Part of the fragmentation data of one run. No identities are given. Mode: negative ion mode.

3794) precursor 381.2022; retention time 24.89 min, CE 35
87.0437 15
166.0528 1
193.1332 4
237.0984 2
237.1236 100
237.1482 3
269.3062 1
343.7318 1

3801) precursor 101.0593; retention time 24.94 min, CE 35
57.0332 14
59.0124 100
59.0237 26
59.0488 6
60.0076 18
72.0076 20
74.0233 28
76.8766 6

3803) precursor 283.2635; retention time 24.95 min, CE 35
283.1562 1
283.2123 1
283.2635 100
283.3289 1

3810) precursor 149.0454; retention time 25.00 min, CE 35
74.4953 22
97.6775 20
106.0838 20
121.4890 25
149.0455 100

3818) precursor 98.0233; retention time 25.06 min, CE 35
51.9797 1
59.0125 2
60.9917 1
68.9943 5
69.8889 1
70.0284 4
83.1015 1
98.0233 100

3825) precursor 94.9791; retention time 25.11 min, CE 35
76.9686 62
77.9682 1
94.9791 100

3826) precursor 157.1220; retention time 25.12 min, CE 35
69.9629 2
87.0073 2
95.0484 4
113.0594 35
113.0961 2
114.0634 2
119.1030 2
129.0546 4
157.1221 100

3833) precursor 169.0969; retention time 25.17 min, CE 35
66.0334 2
71.0123 7
82.0283 2
82.0439 1
90.9758 1
127.0497 1
140.0701 3
152.1051 1
169.0969 100

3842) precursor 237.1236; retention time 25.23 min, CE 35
79.9557 4
166.0530 100
166.1089 1
193.1335 9
237.1237 60

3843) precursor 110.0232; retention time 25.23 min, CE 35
71.1150 55
78.9575 100
80.8172 55
82.0474 52

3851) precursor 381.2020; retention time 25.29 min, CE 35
78.0338 1
87.0437 16
166.0535 1
169.0964 2
170.0993 1
193.1331 4
233.7567 1
237.0295 1
237.0881 2
237.1235 100
237.1485 2
304.8755 1
362.7526 1

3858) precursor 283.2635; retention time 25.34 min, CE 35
283.1369 1
283.1975 1
283.2636 100

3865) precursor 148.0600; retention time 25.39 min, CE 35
56.4294 80
67.1442 90
77.4481 95
90.7162 98
109.9584 85
124.6967 100

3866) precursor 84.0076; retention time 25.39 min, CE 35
58.6359 67
61.0751 82
70.4903 100
84.0079 98

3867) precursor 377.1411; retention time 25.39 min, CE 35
79.9558 4
166.0324 2
166.0530 100
223.2332 1
235.7393 1
345.9175 1

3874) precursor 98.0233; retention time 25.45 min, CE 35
59.0124 3
60.9917 1
65.0973 1
68.9942 3
70.0283 3
96.1025 1
98.0233 100

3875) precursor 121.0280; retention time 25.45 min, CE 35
79.9559 16
93.0331 12
94.0285 11
94.9915 20
108.9936 5
121.0282 100

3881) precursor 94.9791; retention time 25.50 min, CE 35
76.9685 62
77.9681 1
94.9791 100

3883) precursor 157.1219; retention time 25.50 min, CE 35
53.9463 2
85.0644 3
90.9696 3
95.0489 5
113.0190 4
113.0594 32
129.0539 4
130.0101 2
157.1221 100

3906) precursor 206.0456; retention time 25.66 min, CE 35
74.8928 1
79.9561 4
137.0818 2
166.0530 100
167.0581 2

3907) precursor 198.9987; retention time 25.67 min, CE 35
52.9474 2
58.9924 24
68.9944 29
84.0121 2
109.0639 2
111.0803 2
128.9954 100
135.0435 8
137.0957 3
138.0913 2
146.9863 13
155.1068 5
158.9857 2
171.0661 3
180.9415 3

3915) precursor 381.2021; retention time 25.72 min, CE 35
87.0438 15
99.0290 1
101.0900 1
166.0526 2
169.0968 2
170.1009 1
174.8865 1
193.1334 5
209.9186 1
237.1237 100
237.1487 3
237.2161 1
324.3719 1

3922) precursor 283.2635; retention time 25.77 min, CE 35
283.1484 1
283.2129 1
283.2636 100
283.3295 1

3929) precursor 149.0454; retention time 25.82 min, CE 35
58.0132 26
79.4282 30
81.8491 35
95.0118 29
149.0454 100

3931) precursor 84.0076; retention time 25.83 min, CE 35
57.4224 92
61.1760 100
69.7424 99

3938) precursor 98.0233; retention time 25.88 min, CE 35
59.0124 2
60.9917 2
68.9943 4
70.0284 4
92.9177 1
98.0232 100

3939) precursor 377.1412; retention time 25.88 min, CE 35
79.9560 4
120.9792 1
166.0531 100
166.1077 2

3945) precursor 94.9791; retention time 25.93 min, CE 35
76.9686 60
77.9681 1
94.9791 100

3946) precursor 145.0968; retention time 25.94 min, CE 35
56.9944 12
56.9967 2
60.9917 2
68.9943 2
74.0233 2
74.9629 2
81.0332 2
83.0488 2
85.0286 2
87.0074 4
99.0801 2
101.0593 4
101.0704 7
102.0545 37
127.0494 5
128.0340 18
145.0968 100

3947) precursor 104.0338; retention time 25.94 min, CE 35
60.0077 100
72.0076 48
74.0232 44
104.0336 33

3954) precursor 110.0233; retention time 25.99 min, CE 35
67.3392 47
68.0620 49
78.9576 100
90.5820 44

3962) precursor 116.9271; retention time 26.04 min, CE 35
54.0046 1
59.0126 1
60.9674 1
60.9917 12
71.0491 1
72.0075 4
72.9684 5
73.0281 26
74.0232 4
99.0072 2
99.9244 19
100.9246 1
116.9271 100

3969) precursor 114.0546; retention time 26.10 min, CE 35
54.9849 1
68.9942 2
71.0125 17
71.0486 3
114.0546 100

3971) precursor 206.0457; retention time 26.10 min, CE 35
50.0580 1
79.9557 7
88.9039 1
112.9644 1
142.1022 1
166.0530 100

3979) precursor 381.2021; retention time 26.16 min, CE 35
65.9765 1
87.0437 15
166.0533 2
170.1001 4
193.1335 6
237.0982 2
237.1236 100
237.1485 3
243.1066 1
269.0627 1
278.3261 1
297.1516 1

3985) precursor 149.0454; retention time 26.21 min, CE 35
91.7668 33
93.4386 35
102.0486 31
105.7168 33
107.5246 39
139.4622 38
149.0459 100

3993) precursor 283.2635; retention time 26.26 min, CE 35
283.1383 1
283.1993 1
283.2128 1
283.2636 100
283.3289 1

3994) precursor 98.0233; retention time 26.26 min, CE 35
59.0120 1
60.9916 3
68.9944 5
70.0284 4
98.0233 100

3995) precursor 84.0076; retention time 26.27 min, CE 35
54.4268 100

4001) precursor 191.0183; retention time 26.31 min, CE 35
71.0112 18
85.0281 22
87.0074 39
111.0073 100
166.0531 31

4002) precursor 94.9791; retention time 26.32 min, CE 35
75.9607 1
76.9686 64
77.9680 1
94.9791 100

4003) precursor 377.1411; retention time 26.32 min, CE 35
79.9559 5
166.0530 100
166.1146 1

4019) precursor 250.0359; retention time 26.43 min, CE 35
79.9561 2
119.9046 1
121.0060 1
166.0531 100
170.1564 1
202.7860 2

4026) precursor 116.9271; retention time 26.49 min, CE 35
59.0123 1
60.9917 11
72.0075 3
72.9682 5
73.0281 26
74.0232 4
99.9243 18
100.9244 1
116.9270 100

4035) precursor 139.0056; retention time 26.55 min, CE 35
73.0279 2
79.9558 18
80.9636 4
82.9592 1
112.0030 1
139.0056 100

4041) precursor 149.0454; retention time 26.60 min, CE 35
78.8961 23
121.0280 33
149.0454 100

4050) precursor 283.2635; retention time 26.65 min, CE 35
283.1445 1
283.1968 1
283.2636 100
283.3147 1

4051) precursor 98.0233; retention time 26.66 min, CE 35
59.0124 3
60.9918 1
68.9942 4
70.0284 4
75.9493 1
98.0233 100

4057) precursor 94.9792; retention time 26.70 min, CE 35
76.9685 58
77.9680 1
94.9791 100

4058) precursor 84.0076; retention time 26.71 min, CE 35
64.6622 85
80.7769 88
81.1621 100

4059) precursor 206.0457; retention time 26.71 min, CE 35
79.9557 7
87.1057 1
143.0745 1
166.0531 100

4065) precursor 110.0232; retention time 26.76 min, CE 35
50.6702 92
58.0284 87
59.7509 100
60.2036 92
75.9388 93
92.9167 97

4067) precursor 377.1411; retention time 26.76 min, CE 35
79.9557 6
166.0530 100

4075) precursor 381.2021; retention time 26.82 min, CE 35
57.9050 1
87.0437 14
161.0884 1
166.0535 2
169.0975 4
170.0994 1
193.1335 5
203.0070 2
207.0116 1
237.0220 1
237.0985 3
237.1236 100
237.1485 2

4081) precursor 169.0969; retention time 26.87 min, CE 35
51.8941 1
66.9339 1
68.0126 2
69.8943 1
71.0125 7
82.0283 2
120.9956 1
125.0959 2
140.0696 1
142.0858 1
169.0969 100

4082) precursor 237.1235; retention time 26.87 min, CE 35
79.9556 3
165.9965 1
166.0530 100
193.1335 7
237.1236 45

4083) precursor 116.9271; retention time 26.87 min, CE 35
60.9917 12
62.0480 1
72.0076 3
72.9683 5
73.0280 25
74.0232 4
99.0073 3
99.9241 17
100.9242 2
116.9270 100

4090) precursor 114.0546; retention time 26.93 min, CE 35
68.9941 4
71.0125 23
71.0488 3
114.0547 100

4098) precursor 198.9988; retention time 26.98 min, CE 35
57.0331 2
58.9925 17
68.9941 24
128.9954 100
135.0435 5
146.9861 12
155.1063 3
180.9434 3

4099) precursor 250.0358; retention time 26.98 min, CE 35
79.9560 3
112.0799 1
119.0365 1
165.9966 2
166.0530 100

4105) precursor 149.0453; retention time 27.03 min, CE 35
50.7752 51
56.5950 51
57.7622 57
68.7512 55
86.3391 57
141.6568 59
149.0457 100

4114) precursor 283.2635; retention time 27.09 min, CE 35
283.1410 1
283.2131 1
283.2635 100
283.3285 1

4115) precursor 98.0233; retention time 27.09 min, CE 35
59.0124 2
60.9916 1
68.9942 4
70.0285 5
98.0233 100

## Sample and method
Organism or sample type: Saccharomyces cerevisiae
Acquired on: Thermo Q Exactive Orbitrap
Run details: medium: yeast Synthetic Complete Medium; material: yeast cells; extract: 80% methanol; genotype: wild type
Dataset: A pathogenic role for histone H3 copper reductase activity in a yeast model of Friedreich’s Ataxia
